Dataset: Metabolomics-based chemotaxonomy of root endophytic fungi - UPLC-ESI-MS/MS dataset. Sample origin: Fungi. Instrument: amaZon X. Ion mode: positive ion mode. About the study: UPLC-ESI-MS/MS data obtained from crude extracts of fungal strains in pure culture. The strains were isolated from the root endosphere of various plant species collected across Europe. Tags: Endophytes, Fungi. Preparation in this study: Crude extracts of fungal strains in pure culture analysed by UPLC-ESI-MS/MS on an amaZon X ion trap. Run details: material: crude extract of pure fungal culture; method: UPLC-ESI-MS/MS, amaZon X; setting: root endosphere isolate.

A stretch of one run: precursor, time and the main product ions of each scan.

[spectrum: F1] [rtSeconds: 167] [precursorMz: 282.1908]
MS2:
121.0440   0.133
163.1166   0.145
179.9388   0.244
222.0625   0.177
245.1862   0.227
247.1896   1.000
249.0089   0.228
263.1442   0.589
264.1637   0.250
265.2011   0.613

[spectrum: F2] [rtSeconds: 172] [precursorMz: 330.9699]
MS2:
189.1104   0.075
295.1434   0.125
311.1666   0.058
312.2082   0.049
313.2208   1.000
314.2077   0.116

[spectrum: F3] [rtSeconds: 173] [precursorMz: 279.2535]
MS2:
148.9103   0.716
179.0649   0.674
180.0574   1.000
182.0274   0.415
205.1373   0.431
217.0261   0.560
219.1001   0.417
221.0237   0.501
238.2719   0.688
261.1184   0.914

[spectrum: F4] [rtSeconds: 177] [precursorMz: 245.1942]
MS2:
120.1188   1.000
121.0529   0.232
163.0180   0.246
180.1931   0.187
215.0417   0.197
217.0440   0.737
226.0789   0.341
228.0739   0.251
228.9370   0.272
241.9282   0.442

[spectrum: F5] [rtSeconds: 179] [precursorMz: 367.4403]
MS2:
177.0323   1.000
254.0129   0.124
302.9286   0.077
322.0329   0.148
333.1776   0.073
346.0302   0.078
348.2260   0.131
348.7122   0.118
353.0226   0.117
363.1332   0.140

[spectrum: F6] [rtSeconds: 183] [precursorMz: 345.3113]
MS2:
189.1744   0.207
191.1353   0.192
235.0621   0.121
237.2210   0.116
277.1485   0.174
295.1563   0.750
296.1247   0.149
313.1627   0.549
327.1679   1.000
328.1948   0.157

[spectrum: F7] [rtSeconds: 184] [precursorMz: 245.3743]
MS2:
120.0747   1.000
163.1333   0.198
184.8657   0.156
200.0357   0.145
216.8115   0.193
217.1303   0.329
226.9870   0.292
228.1293   0.282
230.0430   0.273
236.0353   0.229

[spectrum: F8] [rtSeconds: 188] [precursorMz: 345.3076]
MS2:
189.1606   0.225
191.1126   0.196
235.0968   0.141
277.1869   0.139
285.1855   0.146
295.1530   0.749
296.1382   0.190
313.1532   0.547
327.1830   1.000
328.1600   0.248

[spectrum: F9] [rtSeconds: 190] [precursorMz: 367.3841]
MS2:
157.0852   0.094
176.9850   1.000
267.9916   0.114
307.1743   0.105
326.9626   0.116
344.9197   0.124
347.7951   0.109
348.1054   0.353
348.9833   0.107
349.3180   0.260

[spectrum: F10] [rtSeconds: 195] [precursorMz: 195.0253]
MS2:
117.1222   0.173
120.0528   0.173
134.9284   0.140
136.0220   0.079
148.9922   0.767
149.9907   0.078
166.0839   0.097
170.8970   0.070
175.9404   0.282
176.9657   1.000

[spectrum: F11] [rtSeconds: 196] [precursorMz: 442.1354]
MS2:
405.9854   0.157
406.9998   0.042
423.9789   1.000
424.9738   0.260

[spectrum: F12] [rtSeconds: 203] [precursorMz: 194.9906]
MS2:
107.9280   1.000
117.0223   0.446
135.9589   0.438
165.1470   0.354
166.0220   0.797
175.1355   0.170
175.9199   0.490
176.8331   0.239
177.9902   0.584
178.9903   0.382

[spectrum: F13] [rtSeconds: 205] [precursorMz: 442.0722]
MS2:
370.0897   0.182
381.0771   0.248
395.9076   0.290
405.9253   0.284
407.0007   0.243
422.1917   0.294
422.6838   0.163
424.0139   1.000
424.9842   0.475
426.2302   0.240

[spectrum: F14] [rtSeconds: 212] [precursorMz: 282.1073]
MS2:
135.1418   0.255
149.0938   0.386
163.0739   0.272
179.9607   0.443
245.2383   0.374
247.1824   1.000
249.0144   0.196
262.1166   0.253
263.0897   0.538
265.2498   0.615

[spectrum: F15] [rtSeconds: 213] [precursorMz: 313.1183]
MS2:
137.0800   0.814
158.9599   0.448
173.0689   0.506
257.2568   0.798
265.1157   0.426
277.1172   0.431
293.1719   0.795
294.2626   0.523
295.0860   1.000
299.0629   0.462

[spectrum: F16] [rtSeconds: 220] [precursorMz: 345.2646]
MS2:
189.1263   0.147
191.1842   0.143
235.0736   0.120
237.1546   0.099
277.1690   0.162
295.1532   0.656
296.1672   0.142
313.1664   0.359
327.1888   1.000
328.1783   0.194

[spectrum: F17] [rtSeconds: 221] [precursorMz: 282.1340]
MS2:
180.0085   0.455
191.1703   0.207
205.0489   0.192
221.0751   0.188
245.1652   0.225
247.1832   1.000
249.0410   0.217
262.9376   0.208
263.2313   0.381
265.2269   0.768

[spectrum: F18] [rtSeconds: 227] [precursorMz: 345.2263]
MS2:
189.1424   0.175
191.1449   0.131
253.1439   0.098
267.2021   0.108
277.1061   0.151
295.1759   0.591
296.1748   0.120
313.1774   0.421
327.1769   1.000
328.1956   0.214

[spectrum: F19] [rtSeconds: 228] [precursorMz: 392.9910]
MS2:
149.0252   0.085
216.0238   0.367
268.1799   0.249
269.1924   0.111
279.0532   0.082
300.0321   1.000
301.0760   0.193
361.0535   0.270
373.1082   0.206
375.0665   0.334

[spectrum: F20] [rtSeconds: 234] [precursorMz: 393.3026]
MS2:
216.0666   0.275
267.1413   0.297
268.1356   1.000
269.2237   0.295
299.9871   0.492
322.1783   0.270
323.2795   0.217
335.2164   0.213
361.0239   0.282
374.0730   0.233

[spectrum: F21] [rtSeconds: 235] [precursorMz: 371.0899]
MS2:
128.9811   0.238
133.0775   0.918
177.0127   1.000
221.0199   0.175
259.0725   0.372
306.9929   0.450
327.0267   0.271
341.0740   0.233
352.0449   0.346
354.0813   0.235

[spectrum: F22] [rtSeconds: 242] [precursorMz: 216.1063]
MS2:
107.1054   0.288
111.0187   0.458
124.1066   0.343
130.0371   0.293
140.1111   0.143
141.0841   0.584
158.0877   0.352
182.1248   1.000
184.0539   0.146
198.1952   0.109

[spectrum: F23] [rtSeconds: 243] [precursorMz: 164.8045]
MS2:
107.1470   0.413
117.0445   1.000
144.9864   0.257
145.9265   0.230
163.0217   0.592

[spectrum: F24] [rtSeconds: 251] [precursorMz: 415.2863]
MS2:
133.0569   1.000
177.0740   0.795
221.0517   0.274
222.0845   0.089
309.1007   0.173
327.1287   0.320
341.0228   0.088
371.2219   0.281
395.2469   0.105
397.0867   0.183

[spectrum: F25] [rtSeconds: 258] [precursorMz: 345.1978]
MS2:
191.1048   0.234
201.1023   0.200
237.1350   0.169
277.1675   0.174
295.1700   0.944
296.1915   0.218
307.1225   0.166
313.1220   0.623
327.1819   1.000
328.1734   0.190

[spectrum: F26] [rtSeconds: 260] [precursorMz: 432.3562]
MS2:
367.9439   0.047
382.9673   0.051
385.0998   0.100
386.1529   0.062
387.1115   0.093
396.9654   0.071
403.0762   0.073
414.0359   0.047
415.1739   1.000
416.1619   0.209

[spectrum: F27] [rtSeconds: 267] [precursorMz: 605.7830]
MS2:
311.0630   0.173
328.9761   1.000
329.9867   0.109
500.8953   0.089
501.1086   0.125
518.0040   0.729
518.9871   0.159
545.0361   0.120
561.9843   0.449
562.9951   0.180

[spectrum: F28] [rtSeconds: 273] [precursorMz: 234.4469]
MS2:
110.9590   0.171
119.0842   0.261
150.9418   0.341
177.0857   0.249
194.0220   0.163
204.9977   1.000
211.0559   0.232
214.9594   0.372
216.0694   0.293
219.0976   0.264

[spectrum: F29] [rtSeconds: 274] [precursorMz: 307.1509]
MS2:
191.0031   0.087
217.0719   0.185
219.0335   0.544
242.9805   0.200
244.9974   0.228
261.0158   0.536
271.0091   0.079
278.9865   0.102
288.9742   1.000
290.0031   0.151

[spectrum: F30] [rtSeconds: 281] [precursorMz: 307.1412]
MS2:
217.0527   0.109
219.0062   0.201
243.0102   0.225
245.0603   0.150
247.0499   0.099
258.9728   0.267
260.9963   0.483
287.0746   0.208
289.0135   1.000
290.0483   0.123

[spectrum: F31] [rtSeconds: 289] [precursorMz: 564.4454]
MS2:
274.9828   0.080
322.2137   0.151
435.2401   0.149
501.0846   0.079
503.1259   0.106
519.1647   0.067
520.0191   0.096
545.9941   0.206
547.2418   1.000
548.2710   0.721

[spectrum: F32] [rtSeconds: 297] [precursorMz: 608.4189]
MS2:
547.0138   0.097
563.9320   0.107
570.7225   0.137
571.0133   0.142
571.9203   0.093
573.8729   0.103
589.0997   0.115
589.9965   0.131
591.2097   1.000
592.2653   0.245

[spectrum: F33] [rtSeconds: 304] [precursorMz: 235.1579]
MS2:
135.0761   0.060
161.1632   0.077
172.9957   0.077
175.1333   0.066
177.0723   0.295
191.0480   1.000
199.0499   0.155
215.0965   0.091
217.0410   0.253
217.9070   0.075

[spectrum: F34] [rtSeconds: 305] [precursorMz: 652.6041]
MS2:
529.0352   0.189
563.6844   0.161
590.1017   0.164
591.1906   0.282
614.0546   0.190
614.8617   0.209
615.7520   0.394
617.0558   0.392
635.1866   1.000
636.1004   0.393

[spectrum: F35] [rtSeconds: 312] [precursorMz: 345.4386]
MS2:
189.1680   0.141
191.1102   0.131
235.0912   0.104
237.1085   0.085
239.0889   0.083
295.1414   0.624
296.1189   0.091
313.1700   0.406
314.1328   0.093
327.1772   1.000

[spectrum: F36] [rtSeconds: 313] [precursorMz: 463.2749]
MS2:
317.9604   0.455
335.9778   0.948
337.9966   0.339
377.0770   0.792
418.0729   0.591
420.0500   0.341
436.0504   1.000
436.9922   0.217
438.0243   0.351
447.0331   0.227

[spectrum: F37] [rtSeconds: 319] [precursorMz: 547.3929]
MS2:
459.1351   0.045
485.0803   1.000
486.0805   0.297
503.0521   0.118
511.0541   0.054
529.0277   0.566
529.9966   0.162

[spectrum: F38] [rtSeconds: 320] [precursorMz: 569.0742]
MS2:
309.0019   0.164
309.9803   0.147
445.0435   0.205
489.0644   0.089
507.0298   0.396
508.0589   0.096
525.0223   0.661
526.0476   0.219
550.9781   1.000
552.0085   0.245

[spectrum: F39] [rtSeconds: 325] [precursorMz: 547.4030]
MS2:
485.0675   1.000
486.0363   0.312
503.0628   0.091
504.0901   0.041
510.9906   0.062
529.0284   0.504
530.0151   0.121

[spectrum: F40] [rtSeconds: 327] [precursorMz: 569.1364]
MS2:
308.9008   0.157
445.0707   0.197
507.0500   0.505
507.8994   0.189
525.0372   0.877
526.0699   0.288
549.9141   0.142
550.9686   1.000
551.9854   0.470
553.0558   0.171

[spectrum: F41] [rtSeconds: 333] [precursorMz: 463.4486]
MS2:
291.9338   0.252
317.9942   0.497
335.9921   1.000
337.9936   0.261
400.0401   0.207
418.0129   0.479
420.0529   0.225
436.0606   0.939
437.0453   0.170
438.0564   0.440

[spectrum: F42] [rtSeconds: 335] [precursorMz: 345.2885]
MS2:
171.1147   0.202
189.1456   0.146
191.1130   0.141
201.1425   0.111
253.1054   0.138
277.1288   0.109
295.1755   0.645
297.9615   0.101
313.1730   0.471
327.1702   1.000

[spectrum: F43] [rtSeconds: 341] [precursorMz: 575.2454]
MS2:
485.1043   0.159
486.0803   0.073
487.1138   0.046
513.0699   0.596
514.0673   0.232
531.0160   1.000
531.9991   0.282
556.9863   0.051

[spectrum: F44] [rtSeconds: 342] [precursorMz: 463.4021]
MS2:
275.9723   0.123
309.0164   0.156
317.9534   0.340
335.9901   1.000
337.9954   0.331
399.9944   0.156
418.0131   0.366
420.0812   0.159
436.0587   0.761
438.0387   0.314

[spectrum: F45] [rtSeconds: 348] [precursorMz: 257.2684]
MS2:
156.9710   0.060
197.0042   0.072
201.0620   0.071
211.0766   0.045
225.0145   0.151
229.0376   1.000
229.9932   0.054
238.9926   0.194
242.0246   0.052
242.9964   0.263

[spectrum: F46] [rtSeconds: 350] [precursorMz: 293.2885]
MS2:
239.0570   0.090
257.0316   1.000
258.0079   0.170
275.0188   0.920
275.9933   0.147

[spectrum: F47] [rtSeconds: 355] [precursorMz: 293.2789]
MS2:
231.0815   0.041
239.0325   0.104
247.0684   0.040
257.0284   0.897
257.9975   0.141
275.0205   1.000
276.0193   0.126

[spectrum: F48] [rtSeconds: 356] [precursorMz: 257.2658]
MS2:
200.2092   0.095
200.9840   0.174
215.0623   0.327
225.0119   0.138
229.0111   1.000
230.0260   0.091
239.0065   0.797
239.2737   0.127
243.0712   0.117
255.3042   0.170

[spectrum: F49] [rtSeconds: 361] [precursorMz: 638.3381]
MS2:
504.0139   0.086
540.0229   0.112
558.0237   0.283
559.0186   0.135
600.9966   0.075
602.0147   0.212
602.9867   0.133
620.0202   1.000
620.9949   0.404
622.0264   0.101

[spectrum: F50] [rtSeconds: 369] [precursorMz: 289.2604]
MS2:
271.0028   1.000
272.0146   0.138

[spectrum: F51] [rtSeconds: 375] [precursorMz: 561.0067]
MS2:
324.9820   0.643
325.9669   0.229
453.0522   0.202
497.0235   0.380
498.0145   0.167
499.0182   0.235
515.0142   0.653
516.0168   0.220
542.9855   1.000
543.9990   0.245

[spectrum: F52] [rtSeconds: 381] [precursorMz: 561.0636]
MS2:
324.9771   0.524
453.0966   0.124
471.0274   0.178
481.0174   0.121
497.0502   0.302
499.0244   0.359
515.0093   0.365
516.0214   0.114
543.0084   1.000
544.0022   0.210

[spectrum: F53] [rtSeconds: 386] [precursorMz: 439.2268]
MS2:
216.9836   0.180
273.0172   1.000
273.9854   0.180
353.0879   0.092
375.0359   0.141
379.0103   0.291
381.0032   0.145
397.0527   0.094
403.0018   0.233
421.0641   0.472

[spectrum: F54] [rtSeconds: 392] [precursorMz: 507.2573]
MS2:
314.9796   0.143
341.0066   0.077
397.0337   1.000
398.0317   0.206
423.0259   0.743
424.0463   0.177
463.0629   0.057
464.9992   0.652
466.0234   0.151
489.0072   0.091

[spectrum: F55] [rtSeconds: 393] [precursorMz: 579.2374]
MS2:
360.9279   0.180
471.0343   0.116
473.1113   0.117
486.9770   0.081
515.0016   0.083
533.0203   1.000
534.0342   0.305
535.0461   0.078
543.0342   0.083
561.0214   0.217

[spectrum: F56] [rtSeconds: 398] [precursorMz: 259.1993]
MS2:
128.0843   0.250
146.9594   0.198
157.0524   0.245
187.0675   0.774
190.9576   0.084
212.8639   0.099
231.1158   0.363
240.9306   1.000
243.9904   0.421

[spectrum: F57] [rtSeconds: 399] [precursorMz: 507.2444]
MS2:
397.0470   1.000
398.0208   0.219
423.0250   0.779
424.0179   0.209
447.0447   0.394
463.0696   0.393
465.0222   0.689
466.0554   0.124
488.9921   0.229
490.0562   0.106

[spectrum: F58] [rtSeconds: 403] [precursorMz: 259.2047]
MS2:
163.1153   1.000
184.9590   0.131
187.0217   0.319
190.9519   0.378
219.9895   0.094
231.1775   0.181
238.9595   0.426
240.8855   0.597
241.0586   0.594
242.1159   0.121

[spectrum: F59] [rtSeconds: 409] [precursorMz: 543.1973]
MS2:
325.0030   0.157
497.0319   0.095
499.0556   0.075
501.0206   0.627
502.0449   0.197
507.0201   0.106
515.0188   0.052
524.9927   1.000
525.9943   0.351
527.0576   0.080

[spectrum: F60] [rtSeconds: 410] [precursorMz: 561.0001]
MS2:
367.0116   0.320
497.0673   0.254
500.9823   0.494
515.0549   0.478
517.0352   0.289
525.0277   0.479
540.9889   0.315
542.0257   0.344
542.9717   1.000
544.0043   0.466
